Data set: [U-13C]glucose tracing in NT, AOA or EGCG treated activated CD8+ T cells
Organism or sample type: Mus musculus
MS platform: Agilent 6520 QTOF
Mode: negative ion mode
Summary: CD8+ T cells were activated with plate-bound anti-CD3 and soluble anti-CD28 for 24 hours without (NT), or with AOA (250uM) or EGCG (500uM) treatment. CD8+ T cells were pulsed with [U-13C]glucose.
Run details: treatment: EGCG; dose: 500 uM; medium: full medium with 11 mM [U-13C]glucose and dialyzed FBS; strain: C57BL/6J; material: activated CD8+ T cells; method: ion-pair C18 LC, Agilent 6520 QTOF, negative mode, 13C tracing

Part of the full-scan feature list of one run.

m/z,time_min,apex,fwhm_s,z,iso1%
650.529,5.92,5.0e3,7,-,-
92.928,5.92,8.8e4,7,-,-
268.802,5.92,8.3e4,7,-,-
442.678,5.92,2.2e4,7,-,-
1028.259,5.92,8.9e3,7,1,24
648.530,5.92,6.3e3,7,-,-
589.573,5.92,4.6e3,6,-,-
680.506,5.93,1.1e4,7,-,-
388.713,5.93,9.5e3,7,-,-
512.661,5.95,6.9e3,1,-,-
452.706,5.95,6.8e3,2,-,-
454.703,5.95,6.7e3,2,-,-
336.789,5.95,6.2e3,2,-,-
570.620,5.95,5.6e3,1,-,-
510.663,5.95,5.6e3,2,-,-
394.747,5.95,4.7e3,7,-,-
278.830,5.95,1.6e4,1,-,-
276.833,5.95,1.3e4,1,-,-
280.827,5.95,7.8e3,1,-,-
218.874,5.95,7.0e3,1,-,-
220.871,5.95,6.7e3,1,-,-
286.862,5.95,1.2e4,1,-,-
288.858,5.95,1.2e4,1,-,-
228.903,5.95,1.0e4,1,-,-
354.849,5.95,5.3e3,1,-,-
955.974,5.95,5.0e3,2,1,18
102.957,5.96,4.5e4,2,-,-
104.954,5.96,1.5e4,2,-,-
296.891,5.96,1.3e4,1,-,-
298.888,5.96,8.5e3,1,-,-
364.879,5.96,7.7e3,1,-,-
170.944,5.96,6.8e3,2,-,-
230.900,5.96,6.1e3,1,-,-
366.875,5.96,5.8e3,1,-,-
628.796,5.96,5.3e3,1,-,-
560.809,5.96,5.2e3,1,-,-
558.812,5.96,4.8e3,1,-,-
490.824,5.96,4.6e3,1,-,-
306.919,5.96,2.3e4,3,1,5
238.931,5.96,2.2e4,3,-,-
500.853,5.96,8.6e3,1,-,-
568.841,5.96,7.6e3,1,-,-
636.828,5.96,7.5e3,2,-,-
432.866,5.96,7.4e3,1,-,-
240.928,5.96,7.3e3,3,-,-
570.838,5.96,5.4e3,1,-,-
696.784,5.96,5.2e3,1,-,-
502.850,5.96,5.1e3,1,-,-
638.826,5.96,4.9e3,1,-,-
434.862,5.96,4.8e3,1,-,-
442.893,5.97,1.6e4,5,1,8
374.906,5.97,1.6e4,4,-,-
704.815,5.97,7.0e3,2,1,27
772.802,5.97,5.8e3,2,1,33
376.904,5.97,5.4e3,4,-,-
578.868,5.97,1.7e4,5,1,11
510.881,5.97,1.6e4,6,1,10
646.856,5.97,1.4e4,6,1,11
714.843,5.97,1.4e4,6,1,20
850.818,5.98,1.0e4,6,1,32
918.805,5.98,7.3e3,6,1,38
782.831,5.99,1.2e4,6,1,28
986.794,5.99,5.4e3,6,1,45
889.828,6.02,4.7e3,12,-,-
855.835,6.03,4.7e3,12,-,-
113.989,6.06,6.0e3,26,-,-
520.910,6.08,7.3e4,19,-,-
657.889,6.08,5.9e3,11,-,-
249.963,6.08,5.7e3,19,-,-
792.860,6.09,4.4e4,12,-,-
1098.806,6.09,6.8e3,10,1,26
452.923,6.09,7.8e4,19,-,-
928.836,6.09,2.6e4,11,-,-
1268.774,6.09,7.4e3,10,-,-
996.823,6.10,1.9e4,11,-,-
725.877,6.10,6.2e3,10,-,-
656.885,6.10,5.1e4,13,-,-
588.898,6.11,7.5e4,14,-,-
860.848,6.12,3.5e4,12,1,16
793.864,6.12,6.6e3,11,-,-
1166.794,6.12,5.7e3,10,-,-
724.873,6.12,4.6e4,13,-,-
826.855,6.12,1.2e4,10,-,-
962.830,6.12,9.2e3,10,-,-
453.926,6.12,6.8e3,19,-,-
1234.782,6.12,5.0e3,10,1,29
521.913,6.12,7.3e3,13,-,-
1030.818,6.12,7.3e3,10,1,27
1064.811,6.13,1.6e4,10,-,-
1132.799,6.13,1.2e4,10,-,-
894.843,6.13,1.0e4,10,1,19
861.352,6.13,4.9e3,10,1,18
758.867,6.13,8.8e3,10,-,-
589.901,6.14,8.0e3,12,-,-
1336.762,6.14,6.0e3,9,-,-
1200.787,6.14,9.4e3,10,-,-
1404.750,6.14,4.9e3,9,1,32
861.907,6.19,6.9e3,2,-,-
725.933,6.19,7.3e3,3,-,-
929.895,6.19,5.9e3,2,-,-
